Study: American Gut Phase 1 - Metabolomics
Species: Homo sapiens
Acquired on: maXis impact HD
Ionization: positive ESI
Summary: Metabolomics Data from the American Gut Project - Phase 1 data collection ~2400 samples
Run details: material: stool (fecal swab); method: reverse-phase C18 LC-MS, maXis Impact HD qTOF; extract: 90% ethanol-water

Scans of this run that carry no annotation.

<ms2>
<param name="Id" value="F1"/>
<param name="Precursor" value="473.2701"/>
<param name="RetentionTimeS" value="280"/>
<mz_array>89.0621 116.9832 121.0631 131.0844 133.0839 188.1057 203.8690 212.1486 221.1364 262.8996 306.9728 321.0628 351.1634 374.0829 374.1212 399.2065 426.0904 449.1568 455.1850 468.7604 471.1939 473.2767</mz_array>
<intensity_array>82 63 85 63 71 82 52 60 79 55 63 58 79 58 110 52 60 55 79 123 85 1000</intensity_array>
</ms2>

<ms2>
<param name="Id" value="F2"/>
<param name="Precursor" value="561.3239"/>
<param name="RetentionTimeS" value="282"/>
<mz_array>89.0570 92.0740 121.1045 133.0867 146.0968 169.1224 183.1369 199.1286 210.1155 232.1271 245.1725 287.1667 330.2012 428.2618 499.2893 530.2597 556.3076 558.3079 559.2082 559.2593 559.4144 561.3245</mz_array>
<intensity_array>40 36 36 60 42 39 79 38 36 36 48 37 38 39 54 36 63 36 37 54 69 1000</intensity_array>
</ms2>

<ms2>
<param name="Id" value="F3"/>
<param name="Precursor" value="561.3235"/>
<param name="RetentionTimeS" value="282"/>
<mz_array>80.0575 117.0907 131.0838 133.0825 134.0517 148.9030 161.1157 168.1070 175.1314 177.1117 225.1513 231.7957 257.1534 319.1736 322.6557 331.6599 396.4477 419.2308 558.3608 558.4120 559.2604 561.3256</mz_array>
<intensity_array>31 42 32 52 33 37 32 34 73 65 33 39 32 33 38 40 37 32 32 35 43 1000</intensity_array>
</ms2>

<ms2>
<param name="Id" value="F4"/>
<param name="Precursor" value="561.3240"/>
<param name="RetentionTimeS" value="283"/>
<mz_array>80.0555 89.0584 115.0781 133.0810 133.9743 145.1029 175.1329 188.1105 233.1768 249.0942 251.0775 377.2287 419.2195 447.2044 467.4747 473.2275 505.3107 531.2013 541.4001 558.4242 559.2239 561.3276</mz_array>
<intensity_array>42 53 42 51 65 44 93 61 44 44 53 46 58 54 58 46 61 44 130 119 77 1000</intensity_array>
</ms2>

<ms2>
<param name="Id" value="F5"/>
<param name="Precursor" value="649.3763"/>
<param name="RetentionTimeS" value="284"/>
<mz_array>79.0532 117.0925 133.0841 177.1086 183.1390 199.1260 259.9046 298.1764 300.1333 305.1655 429.1436 499.2018 507.2852 532.1732 559.7549 586.1154 642.3806 644.2284 646.3391 647.3188 647.4413 649.3755</mz_array>
<intensity_array>52 57 120 115 52 50 52 65 75 55 48 60 53 48 77 53 55 57 55 62 72 1000</intensity_array>
</ms2>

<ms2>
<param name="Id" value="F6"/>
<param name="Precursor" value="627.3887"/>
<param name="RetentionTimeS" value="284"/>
<mz_array>119.0746 133.0845 139.1159 141.1681 153.0826 165.9426 169.1231 179.0812 212.9194 225.1796 229.8085 243.9453 268.9463 301.1992 397.7154 498.9884 550.3032 560.0189 573.6139 624.0359 625.0308 627.3942</mz_array>
<intensity_array>85 258 83 111 101 90 494 93 88 207 85 88 88 101 93 90 96 88 137 1000 248 119</intensity_array>
</ms2>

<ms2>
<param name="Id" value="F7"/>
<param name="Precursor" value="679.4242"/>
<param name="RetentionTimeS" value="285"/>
<mz_array>127.0756 133.0841 143.1095 152.1200 157.1187 286.9055 330.2130 358.1364 367.7281 397.7457 442.9959 462.4954 471.0277 507.2758 521.1821 558.0220 615.4702 662.1653 663.4559 675.8212 676.8774 679.4222</mz_array>
<intensity_array>135 102 80 99 74 74 99 77 104 82 74 80 77 96 110 110 104 82 82 77 115 1000</intensity_array>
</ms2>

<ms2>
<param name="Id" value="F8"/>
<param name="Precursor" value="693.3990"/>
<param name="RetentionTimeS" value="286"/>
<mz_array>89.0561 131.0772 132.1072 171.1431 221.1379 289.0981 321.2337 327.2191 405.8966 441.0622 453.2495 454.3065 507.4540 528.7675 551.2689 629.2260 658.9205 672.0048 677.9078 683.3912 690.4422 693.4034</mz_array>
<intensity_array>181 115 97 79 76 82 79 88 94 76 76 79 82 76 94 76 79 85 148 76 130 1000</intensity_array>
</ms2>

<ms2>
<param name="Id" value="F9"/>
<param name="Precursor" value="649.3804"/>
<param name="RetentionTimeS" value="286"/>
<mz_array>155.0819 171.1451 177.1105 186.1174 275.7893 279.1349 303.7623 356.7914 367.2061 391.2023 415.0331 437.2568 458.2374 480.8159 507.2789 510.2814 547.0302 580.8416 602.2896 645.0203 647.2709 649.3777</mz_array>
<intensity_array>52 103 130 58 58 48 64 52 50 83 47 50 54 56 60 56 54 64 47 50 99 1000</intensity_array>
</ms2>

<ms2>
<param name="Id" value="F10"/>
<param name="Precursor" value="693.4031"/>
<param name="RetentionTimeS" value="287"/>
<mz_array>133.9661 177.1055 178.1291 181.1160 189.1666 259.1811 303.1844 355.2473 374.1749 386.1443 399.7330 407.9522 495.1738 498.2653 525.3099 570.6782 571.3272 635.8867 690.4653 691.2999 691.3748 693.4015</mz_array>
<intensity_array>49 57 45 56 56 59 69 73 49 45 56 61 62 64 64 61 57 50 75 66 106 1000</intensity_array>
</ms2>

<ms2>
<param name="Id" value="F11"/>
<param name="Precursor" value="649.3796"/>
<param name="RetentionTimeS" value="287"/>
<mz_array>79.0518 102.0689 136.9707 147.0926 174.1452 261.1257 315.1732 331.1977 339.1489 355.2136 357.0432 370.9681 401.1157 405.3021 423.2185 467.2220 507.2833 535.0206 549.5790 576.1324 629.3502 649.3726</mz_array>
<intensity_array>93 99 109 99 103 103 115 115 103 103 151 103 125 138 115 109 138 96 96 99 103 1000</intensity_array>
</ms2>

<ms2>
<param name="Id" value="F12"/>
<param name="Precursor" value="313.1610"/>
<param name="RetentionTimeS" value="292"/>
<mz_array>85.0971 105.0675 115.0053 195.0959 198.8773 211.1326 238.1532 251.2374 263.1038 279.2115 284.1148 285.0095 311.1904 313.1624</mz_array>
<intensity_array>47 62 47 38 31 60 33 46 42 60 66 44 129 1000</intensity_array>
</ms2>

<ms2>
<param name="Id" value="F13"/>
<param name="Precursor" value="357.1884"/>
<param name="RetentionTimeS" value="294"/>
<mz_array>83.0867 85.0658 103.0177 107.0828 133.1061 161.1288 163.0119 187.0539 219.2138 248.0369 277.0978 299.1815 323.1162 355.2073 355.2387 357.1880</mz_array>
<intensity_array>39 34 35 26 20 24 38 40 35 33 24 33 28 43 105 1000</intensity_array>
</ms2>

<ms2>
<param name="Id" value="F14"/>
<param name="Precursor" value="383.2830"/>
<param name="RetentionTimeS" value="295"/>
<mz_array>171.1377 172.1410 365.2510</mz_array>
<intensity_array>1000 115 127</intensity_array>
</ms2>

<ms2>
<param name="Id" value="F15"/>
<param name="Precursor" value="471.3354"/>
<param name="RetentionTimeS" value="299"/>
<mz_array>171.1379 172.1418 453.3057 454.3093 471.3367</mz_array>
<intensity_array>1000 117 167 60 37</intensity_array>
</ms2>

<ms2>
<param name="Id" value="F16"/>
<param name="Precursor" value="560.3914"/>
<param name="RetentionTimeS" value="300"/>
<mz_array>89.0593 133.0857 171.1380 172.1417 541.3588 542.3617 558.3854</mz_array>
<intensity_array>43 50 1000 111 188 51 401</intensity_array>
</ms2>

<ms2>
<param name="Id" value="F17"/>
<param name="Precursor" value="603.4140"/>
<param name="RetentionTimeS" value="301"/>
<mz_array>89.0595 133.0858 171.1379 172.1420 585.3827 586.3880 603.4152</mz_array>
<intensity_array>52 54 1000 109 156 59 170</intensity_array>
</ms2>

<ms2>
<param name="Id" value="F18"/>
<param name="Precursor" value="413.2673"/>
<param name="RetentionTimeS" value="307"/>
<mz_array>89.0615 131.0269 134.0917 171.1370 172.1416 175.0970 177.1136 205.1038 210.1132 229.1465 241.1584 306.1504 351.1749 393.2225 400.2018 410.7073 411.2026 413.2671</mz_array>
<intensity_array>25 13 26 356 31 15 23 11 11 12 12 13 12 11 12 21 11 1000</intensity_array>
</ms2>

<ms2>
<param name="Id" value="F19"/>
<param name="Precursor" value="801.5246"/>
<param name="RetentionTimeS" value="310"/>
<mz_array>373.2706 391.2856 411.2517 412.2523 413.2647 414.2690 797.4490 798.4598 798.5066 799.3414 799.4706 801.5352</mz_array>
<intensity_array>41 66 1000 301 464 206 79 79 39 40 62 102</intensity_array>
</ms2>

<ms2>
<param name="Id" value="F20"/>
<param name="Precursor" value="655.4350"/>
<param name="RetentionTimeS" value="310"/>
<mz_array>98.9840 147.1169 165.1254 243.1416 247.1720 254.1423 307.2453 309.2566 325.2522 326.2521 343.1337 353.2455 355.2642 357.1507 371.2560 372.2623 373.2672 389.2690 390.2782 391.2845 653.2770 655.4279</mz_array>
<intensity_array>92 199 95 85 102 89 182 216 496 174 113 158 196 230 1000 230 236 779 131 297 153 221</intensity_array>
</ms2>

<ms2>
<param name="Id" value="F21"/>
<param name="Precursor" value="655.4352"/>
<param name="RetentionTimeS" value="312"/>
<mz_array>98.9846 149.1335 199.1499 219.1496 251.1810 295.2341 325.2537 326.2592 329.1990 343.1285 353.2423 354.2567 357.1426 358.1592 371.2578 372.2617 389.2753 390.2746 391.2851 594.2867 653.2941 655.4354</mz_array>
<intensity_array>212 90 126 115 93 88 417 93 113 227 219 124 250 110 1000 342 578 227 110 101 203 176</intensity_array>
</ms2>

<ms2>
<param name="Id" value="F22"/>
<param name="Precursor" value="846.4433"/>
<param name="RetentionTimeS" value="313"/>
<mz_array>119.0856 120.0884 135.0794 136.0826 281.1392 415.2126 416.2149 417.2153 432.2384 433.2391 437.1933 438.1989</mz_array>
<intensity_array>541 43 238 51 144 1000 202 46 225 99 261 33</intensity_array>
</ms2>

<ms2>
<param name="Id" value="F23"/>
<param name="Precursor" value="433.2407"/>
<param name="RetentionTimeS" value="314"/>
<mz_array>107.0826 111.0466 119.0855 120.0897 129.0519 133.0638 135.0803 136.0843 147.0661 281.1413 387.1548 405.1611 415.2104 416.2106 423.1727 428.1820</mz_array>
<intensity_array>33 44 1000 110 69 74 362 90 76 291 47 41 344 195 40 72</intensity_array>
</ms2>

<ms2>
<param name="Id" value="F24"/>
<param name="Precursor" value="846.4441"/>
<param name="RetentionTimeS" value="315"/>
<mz_array>119.0856 120.0871 135.0802 136.0835 147.0623 281.1373 415.1552 415.2115 416.2150 432.2375 433.2413 437.1952 438.1892</mz_array>
<intensity_array>554 51 205 54 49 164 42 1000 321 358 164 325 48</intensity_array>
</ms2>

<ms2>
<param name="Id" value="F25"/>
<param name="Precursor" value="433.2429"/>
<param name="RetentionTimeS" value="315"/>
<mz_array>85.0251 107.0842 119.0850 120.0869 127.0404 129.0533 135.0798 136.0833 147.0612 258.9988 281.1384 405.1648 415.2122 416.2180 417.2177 431.2534</mz_array>
<intensity_array>43 59 1000 144 32 72 438 47 32 37 157 72 342 164 44 34</intensity_array>
</ms2>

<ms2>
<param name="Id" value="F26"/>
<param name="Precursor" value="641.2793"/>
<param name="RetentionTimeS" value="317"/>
<mz_array>123.1141 129.0766 199.1476 230.1433 253.2078 254.2181 260.0706 401.1938 415.1724 476.2259 506.1291 515.2064 519.2498 521.2446 522.2451 569.3216 579.2782 581.2563 605.4105 638.2797 639.3057 641.2857</mz_array>
<intensity_array>105 91 185 86 167 83 89 89 94 124 91 94 175 247 105 91 99 277 105 102 524 1000</intensity_array>
</ms2>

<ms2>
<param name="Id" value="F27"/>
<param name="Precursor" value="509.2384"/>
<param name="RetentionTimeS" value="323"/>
<mz_array>98.9837 105.0683 137.0976 147.1221 177.1107 187.1496 232.1231 255.1725 295.2353 322.1936 329.1796 351.1161 352.2109 389.1956 417.1638 449.2126 450.2184 451.2616 491.0783 501.8062 506.3497 509.2387</mz_array>
<intensity_array>59 59 61 54 65 72 63 59 74 68 264 68 77 93 65 95 111 65 59 77 56 1000</intensity_array>
</ms2>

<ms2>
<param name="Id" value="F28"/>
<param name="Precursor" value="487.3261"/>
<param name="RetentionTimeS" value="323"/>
<mz_array>95.0858 139.0646 147.1055 175.1478 196.0852 215.1900 233.1887 234.0526 245.1868 279.1472 293.2134 421.1425 422.1306 435.1776 443.2758 444.1161 444.1574 453.8548 467.1753 485.2484 485.3101 487.3226</mz_array>
<intensity_array>105 151 135 138 109 128 141 145 99 105 276 148 112 122 99 122 260 105 138 112 243 1000</intensity_array>
</ms2>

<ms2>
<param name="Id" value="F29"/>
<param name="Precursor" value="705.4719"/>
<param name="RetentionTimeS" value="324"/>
<mz_array>133.0866 133.1066 137.0958 157.1022 163.0861 175.1512 185.1517 189.1659 195.1390 221.1538 225.1623 229.1976 247.1674 297.2479 321.2547 357.1270 357.2780 358.2830 359.2862 375.2893 664.2910 676.9778</mz_array>
<intensity_array>52 54 45 59 39 49 99 45 91 43 42 74 71 39 46 53 1000 277 59 70 45 42</intensity_array>
</ms2>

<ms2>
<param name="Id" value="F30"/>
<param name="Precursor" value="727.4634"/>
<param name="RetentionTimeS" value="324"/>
<mz_array>89.0607 133.0870 173.1337 188.1481 225.1704 285.8302 293.2288 295.2186 323.2510 324.2638 358.2838 375.2817 395.3188 415.2838 416.2807 417.2985 419.2240 433.2943 667.3641 724.3174 724.4552 725.3367</mz_array>
<intensity_array>35 63 50 37 49 32 33 47 70 44 36 38 47 1000 214 63 34 118 36 76 44 189</intensity_array>
</ms2>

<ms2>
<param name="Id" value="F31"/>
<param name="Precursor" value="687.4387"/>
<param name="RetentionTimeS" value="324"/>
<mz_array>133.0872 164.1076 171.1424 201.1155 267.2810 297.2347 317.2295 323.2562 357.1485 357.2828 358.1507 371.1637 618.5914 627.3123 628.7288 681.3644 684.3383 684.4082 684.5068 685.3307 685.4916 687.4315</mz_array>
<intensity_array>156 126 132 175 110 224 114 160 1000 276 160 230 187 117 110 107 117 129 236 196 245 807</intensity_array>
</ms2>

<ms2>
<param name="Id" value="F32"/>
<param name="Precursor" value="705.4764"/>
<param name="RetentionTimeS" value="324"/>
<mz_array>135.1173 161.1349 175.1464 185.1520 195.1372 215.1778 221.1490 243.2113 247.1738 253.2186 275.2018 321.2609 339.2682 357.2796 358.2832 375.2901 703.4437</mz_array>
<intensity_array>43 58 45 46 94 44 66 31 48 41 35 33 71 1000 320 61 31</intensity_array>
</ms2>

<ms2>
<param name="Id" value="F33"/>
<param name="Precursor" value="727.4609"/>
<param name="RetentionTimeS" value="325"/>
<mz_array>215.1822 323.2573 324.2573 339.2538 357.2740 358.2739 359.2844 371.1626 413.2612 415.2814 416.2840 417.2894 433.2935 434.2953 723.4273 724.3218 724.3878 724.4621 725.3312 727.4636</mz_array>
<intensity_array>33 86 31 67 59 48 34 33 57 1000 214 59 211 63 33 47 33 56 92 40</intensity_array>
</ms2>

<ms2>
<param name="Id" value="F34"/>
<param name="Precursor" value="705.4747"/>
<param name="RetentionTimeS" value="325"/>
<mz_array>147.1161 149.0592 149.1341 163.1492 173.1340 176.1479 201.1617 203.1799 215.1794 247.1684 263.1958 275.2080 321.2561 337.2599 339.2663 355.2664 357.2797 358.2816 359.2867 373.2698 375.2896 415.2872</mz_array>
<intensity_array>47 37 36 43 44 31 34 47 41 45 40 37 53 41 47 66 1000 315 30 55 112 33</intensity_array>
</ms2>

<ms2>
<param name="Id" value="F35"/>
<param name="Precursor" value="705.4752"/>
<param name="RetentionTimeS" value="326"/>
<mz_array>147.1139 161.1313 171.1384 213.1641 217.1914 221.1492 225.1659 229.1960 247.1774 261.1853 275.2032 337.2546 339.2686 355.2609 356.2646 357.1476 357.2804 358.2824 371.1593 373.2722 375.2918 376.2833</mz_array>
<intensity_array>44 38 39 41 42 43 46 46 51 47 41 43 36 96 45 42 1000 215 51 115 62 44</intensity_array>
</ms2>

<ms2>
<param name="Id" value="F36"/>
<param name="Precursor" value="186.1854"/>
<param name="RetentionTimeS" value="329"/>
<mz_array>116.9704 179.9821 186.1876</mz_array>
<intensity_array>57 131 1000</intensity_array>
</ms2>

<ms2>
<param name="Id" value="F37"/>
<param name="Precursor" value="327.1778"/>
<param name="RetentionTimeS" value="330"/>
<mz_array>77.0314 91.0555 106.0375 110.9992 132.0541 147.1189 162.1310 171.0154 190.1636 191.1763 199.0278 213.0600 245.1434 270.2445 307.2459 311.1663 325.1648 327.1805</mz_array>
<intensity_array>99 68 73 79 55 63 79 110 58 97 50 136 86 58 86 44 63 1000</intensity_array>
</ms2>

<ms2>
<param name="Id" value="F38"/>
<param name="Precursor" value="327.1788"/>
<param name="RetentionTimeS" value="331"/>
<mz_array>81.0720 87.1076 123.1149 141.1282 160.0128 181.1028 185.0285 197.1546 199.0422 202.0796 207.1703 217.0949 245.0845 264.1299 271.8357 285.1643 291.1555 302.0589 309.2011 317.1712 325.2719 327.1796</mz_array>
<intensity_array>54 36 51 40 58 33 31 33 112 42 33 51 47 38 58 80 45 65 36 31 51 1000</intensity_array>
</ms2>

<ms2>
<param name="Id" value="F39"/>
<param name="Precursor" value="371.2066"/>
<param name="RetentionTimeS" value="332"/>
<mz_array>83.0858 111.0408 128.1045 133.0864 140.1078 177.1647 217.0188 241.1626 253.1752 261.2187 310.1910 328.1899 329.1446 335.2560 339.8691 341.1757 371.2039</mz_array>
<intensity_array>35 29 32 41 27 33 53 30 24 33 33 32 42 54 41 29 1000</intensity_array>
</ms2>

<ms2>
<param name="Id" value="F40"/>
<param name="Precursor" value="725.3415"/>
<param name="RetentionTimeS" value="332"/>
<mz_array>117.0853 137.0905 144.1090 147.0487 183.1262 225.1612 265.1697 269.2090 283.2043 333.2169 365.1991 373.1451 427.2018 545.2739 585.2890 605.2906 645.3054 665.3199 667.2886 722.3323 723.4302 725.3320</mz_array>
<intensity_array>115 99 97 97 89 198 86 115 89 112 234 92 99 107 89 104 115 196 171 89 107 1000</intensity_array>
</ms2>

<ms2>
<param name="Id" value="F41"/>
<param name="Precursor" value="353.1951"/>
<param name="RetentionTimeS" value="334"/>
<mz_array>127.0989 131.0885 151.1468 159.0113 177.1261 185.0268 195.1418 196.0604 204.9742 211.1278 230.1154 233.1455 278.0119 291.1854 292.1888 294.1766 302.8823 313.1463 313.1847 334.1171 351.1749 353.1959</mz_array>
<intensity_array>43 78 107 50 55 118 52 66 97 55 90 55 50 45 55 50 73 50 258 50 116 1000</intensity_array>
</ms2>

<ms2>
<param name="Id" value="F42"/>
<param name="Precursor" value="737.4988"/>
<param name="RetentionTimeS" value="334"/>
<mz_array>119.0843 124.0801 154.0919 171.0850 209.1288 223.1529 240.1133 243.1331 318.7523 370.2702 423.1656 537.2705 575.7690 619.2534 697.3660 708.3611 713.3467 733.4647 734.3973 735.3000 735.3563 737.5063</mz_array>
<intensity_array>40 39 38 31 36 33 39 48 30 35 35 33 43 32 31 33 48 39 31 47 67 1000</intensity_array>
</ms2>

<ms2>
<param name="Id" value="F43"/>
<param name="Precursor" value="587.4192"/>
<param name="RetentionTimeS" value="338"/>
<mz_array>89.0595 133.0852 199.1694 200.1731 569.3906 570.3917 587.4197</mz_array>
<intensity_array>36 51 1000 142 137 45 107</intensity_array>
</ms2>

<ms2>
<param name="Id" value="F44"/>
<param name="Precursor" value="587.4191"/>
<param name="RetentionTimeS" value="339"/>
<mz_array>89.0596 133.0850 177.1126 199.1692 200.1724 569.3898 570.3930 587.4185</mz_array>
<intensity_array>41 47 31 1000 123 214 67 190</intensity_array>
</ms2>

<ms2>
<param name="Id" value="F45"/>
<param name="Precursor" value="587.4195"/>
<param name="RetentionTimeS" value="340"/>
<mz_array>89.0596 133.0860 199.1691 200.1728 569.3896 570.3926 587.4196</mz_array>
<intensity_array>55 49 1000 110 150 38 132</intensity_array>
</ms2>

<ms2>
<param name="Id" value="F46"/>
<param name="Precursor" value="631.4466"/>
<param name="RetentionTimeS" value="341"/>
<mz_array>89.0599 133.0853 199.1694 200.1731 613.4177 614.4179 631.4453</mz_array>
<intensity_array>37 66 1000 119 110 35 150</intensity_array>
</ms2>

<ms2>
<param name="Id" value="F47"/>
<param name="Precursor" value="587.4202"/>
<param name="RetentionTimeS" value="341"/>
<mz_array>89.0594 133.0863 199.1693 200.1732 569.3883 570.3913 587.4204</mz_array>
<intensity_array>38 51 1000 118 150 50 125</intensity_array>
</ms2>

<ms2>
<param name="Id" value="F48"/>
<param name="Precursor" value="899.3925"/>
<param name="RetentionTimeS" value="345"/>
<mz_array>133.1028 169.1036 172.1236 173.1310 221.0724 221.1359 247.2119 454.2816 537.2770 657.3146 685.3018 717.3564 779.3500 780.3700 781.7058 838.3931 839.3599 840.3720 895.5021 895.6062 897.4105 899.3957</mz_array>
<intensity_array>97 124 97 97 84 104 82 84 99 102 99 109 117 119 84 144 208 134 84 102 521 1000</intensity_array>
</ms2>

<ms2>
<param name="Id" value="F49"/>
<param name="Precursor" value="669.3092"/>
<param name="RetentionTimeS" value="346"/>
<mz_array>119.0855 121.1044 144.0753 171.1371 227.1803 228.1800 281.2503 285.2200 341.2103 359.2243 427.2451 427.2725 490.2569 547.2889 548.2901 549.2813 607.3098 608.3209 609.2926 610.3292 667.3326 669.3132</mz_array>
<intensity_array>83 66 55 53 169 60 50 52 61 117 65 52 67 78 73 88 168 81 199 54 485 1000</intensity_array>
</ms2>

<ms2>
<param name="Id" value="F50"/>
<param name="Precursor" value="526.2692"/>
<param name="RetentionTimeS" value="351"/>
<mz_array>119.0821 133.0982 147.1180 177.1101 199.1656 201.1648 203.1750 285.1766 323.2236 345.2001 346.2036 405.2218 406.2262 411.1596 463.2702 464.2657 465.2479 466.2510 511.3835 523.2877 524.2883 526.2673</mz_array>
<intensity_array>65 80 130 64 134 76 98 91 65 202 82 373 142 158 92 101 555 142 119 534 253 1000</intensity_array>
</ms2>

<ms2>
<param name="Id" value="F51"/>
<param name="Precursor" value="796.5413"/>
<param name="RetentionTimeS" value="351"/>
<mz_array>141.1072 161.1221 171.1387 172.1365 175.0973 215.1216 283.2490 285.1490 291.0590 364.1957 371.1578 429.1287 506.6162 508.2567 615.3540 635.3468 792.5309 793.4512 793.5126 794.0067 794.4738 796.5488</mz_array>
<intensity_array>58 52 378 49 60 81 54 51 63 61 115 51 63 52 51 54 74 78 118 80 54 1000</intensity_array>
</ms2>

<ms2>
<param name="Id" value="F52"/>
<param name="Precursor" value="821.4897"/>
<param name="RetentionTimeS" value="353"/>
<mz_array>81.0668 89.0612 133.0916 171.1402 172.1427 215.1237 216.1299 281.1896 281.2442 297.2303 298.2525 519.2930 716.1249 759.3881 760.3934 817.4674 817.5506 818.5128 818.5565 819.3519 819.5300 821.4877</mz_array>
<intensity_array>45 48 126 134 35 76 35 34 51 56 62 35 35 46 53 42 103 91 73 52 86 1000</intensity_array>
</ms2>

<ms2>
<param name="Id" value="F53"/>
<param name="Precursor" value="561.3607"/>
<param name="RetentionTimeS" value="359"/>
<mz_array>80.0559 117.0851 121.0991 169.0535 177.1087 213.1834 229.1128 264.1085 269.1806 276.1482 325.2668 326.2000 327.1950 381.2747 402.1653 512.8157 526.8373 558.3295 558.3744 559.3719 559.4036 561.3632</mz_array>
<intensity_array>31 39 65 30 45 35 30 37 30 34 30 49 32 36 31 60 32 110 61 115 99 1000</intensity_array>
</ms2>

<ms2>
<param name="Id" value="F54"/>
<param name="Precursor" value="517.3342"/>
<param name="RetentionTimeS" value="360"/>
<mz_array>89.0568 131.0845 133.1012 209.1533 243.2110 261.2224 262.1700 275.2006 373.2249 383.2293 441.2738 449.1719 454.1606 456.2224 457.8114 468.3055 472.1884 477.1930 514.3110 515.3283 515.3745 517.3312</mz_array>
<intensity_array>96 74 114 77 114 165 70 74 68 99 77 101 75 83 96 68 110 70 160 108 96 1000</intensity_array>
</ms2>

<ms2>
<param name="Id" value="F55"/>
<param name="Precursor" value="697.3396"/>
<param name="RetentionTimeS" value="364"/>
<mz_array>119.0729 133.0886 171.1374 185.1341 199.1487 255.2073 397.2346 457.2486 459.2658 515.2965 517.2789 575.3196 576.3211 577.2983 635.3435 636.3431 637.3220 638.3149 693.4409 695.3048 695.3633 697.3453</mz_array>
<intensity_array>69 123 106 81 80 97 74 91 78 142 107 188 74 144 210 77 304 128 72 86 646 1000</intensity_array>
</ms2>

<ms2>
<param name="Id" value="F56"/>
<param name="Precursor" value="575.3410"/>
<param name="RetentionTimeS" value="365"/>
<mz_array>89.0607 121.0653 149.0235 168.1029 175.0909 200.1680 201.1706 205.1634 221.1393 234.2374 243.1514 262.1281 265.2490 383.2066 385.0956 529.1333 537.2836 555.3046 569.2953 572.3912 573.3575 575.3413</mz_array>
<intensity_array>52 35 43 24 25 22 31 22 104 27 24 22 23 22 45 28 24 22 27 39 64 1000</intensity_array>
</ms2>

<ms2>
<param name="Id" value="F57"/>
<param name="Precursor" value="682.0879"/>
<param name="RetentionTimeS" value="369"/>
<mz_array>89.0601 121.0657 133.0851 144.0765 166.0888 177.1126 188.1017 221.1355 227.2000 247.2021 253.1356 291.2318 331.1747 407.2011 451.2242 539.2824 674.4286 674.7475 679.4255 680.0991 680.4287 682.0912</mz_array>
<intensity_array>821 250 1000 349 338 622 312 364 213 290 224 392 267 315 457 224 224 332 352 761 872 833</intensity_array>
</ms2>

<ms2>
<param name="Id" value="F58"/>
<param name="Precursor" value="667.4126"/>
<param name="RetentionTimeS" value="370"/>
<mz_array>85.1003 87.0452 89.0607 121.0640 133.0868 144.0792 149.0990 177.1100 221.1402 227.1993 232.1290 247.2072 254.1436 265.1642 291.2400 311.1982 451.2244 659.7467 664.3585 665.4266 665.7566 667.4047</mz_array>
<intensity_array>334 162 821 190 1000 126 152 471 153 262 155 247 129 150 145 145 131 274 164 405 360 811</intensity_array>
</ms2>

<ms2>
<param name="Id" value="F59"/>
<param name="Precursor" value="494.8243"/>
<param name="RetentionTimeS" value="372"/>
<mz_array>89.0591 133.0873 166.0903 177.1121 183.1729 188.1036 227.2007 228.2032</mz_array>
<intensity_array>142 110 32 43 44 45 1000 166</intensity_array>
</ms2>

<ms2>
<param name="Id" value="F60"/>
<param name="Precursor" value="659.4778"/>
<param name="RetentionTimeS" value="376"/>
<mz_array>89.0594 133.0857 227.2007 228.2041 641.4471 642.4524 659.4768</mz_array>
<intensity_array>51 61 1000 156 108 35 173</intensity_array>
</ms2>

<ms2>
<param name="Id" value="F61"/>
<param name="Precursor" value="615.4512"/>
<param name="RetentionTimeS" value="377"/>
<mz_array>89.0596 133.0861 227.2008 228.2041 597.4213 598.4238 615.4518</mz_array>
<intensity_array>42 57 1000 155 188 64 200</intensity_array>
</ms2>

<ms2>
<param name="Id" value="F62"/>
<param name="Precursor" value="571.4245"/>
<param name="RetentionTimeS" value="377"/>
<mz_array>89.0594 133.0860 227.2008 228.2043 553.3949 554.3969 571.4257</mz_array>
<intensity_array>32 48 1000 159 134 42 80</intensity_array>
</ms2>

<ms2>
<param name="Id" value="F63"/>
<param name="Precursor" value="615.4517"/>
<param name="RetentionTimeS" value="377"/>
<mz_array>89.0596 133.0861 177.1120 227.2008 228.2040 597.4224 598.4254 615.4510</mz_array>
<intensity_array>40 56 31 1000 148 184 65 205</intensity_array>
</ms2>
